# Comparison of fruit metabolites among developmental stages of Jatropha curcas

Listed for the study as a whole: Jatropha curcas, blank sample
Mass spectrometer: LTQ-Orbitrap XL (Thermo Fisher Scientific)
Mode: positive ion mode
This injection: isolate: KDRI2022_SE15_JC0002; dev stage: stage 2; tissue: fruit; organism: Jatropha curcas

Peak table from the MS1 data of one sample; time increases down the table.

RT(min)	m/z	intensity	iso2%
16.20	256.175	2.9e5	-
16.20	284.206	2.9e5	-
16.20	445.265	2.6e5	-
16.20	281.099	1.3e5	-
16.20	302.207	1.2e5	-
16.20	370.170	1.1e5	-
16.20	306.695	8.4e4	-
16.20	261.131	7.8e4	-
16.20	332.181	6.6e4	-
16.23	306.148	1.1e5	-
16.27	307.081	3.4e5	-
16.30	231.170	5.5e5	-
16.30	121.122	5.3e5	-
16.30	102.013	6.8e4	-
16.36	122.096	4.0e5	-
16.36	741.202	3.9e5	-
16.36	105.070	1.2e5	-
16.39	629.170	2.9e5	-
16.39	611.160	2.0e5	-
16.39	282.536	1.7e5	-
16.39	1052.457	9.2e4	-
16.39	235.184	8.8e4	-
16.39	449.107	7.9e4	-
16.39	373.112	6.3e4	-
16.43	253.118	5.4e5	-
16.43	323.039	4.6e5	-
16.43	986.203	2.9e5	15
16.43	555.055	2.5e5	-
16.43	485.092	1.6e5	-
16.43	509.050	1.5e5	-
16.43	474.172	1.0e5	-
16.43	523.047	1.0e5	-
16.43	153.018	8.8e4	-
16.46	507.074	1.9e5	-
16.46	260.160	1.0e5	-
16.46	318.165	8.6e4	-
16.49	274.176	2.5e5	-
16.49	572.292	1.7e5	-
16.49	362.192	9.9e4	-
16.49	346.131	7.0e4	-
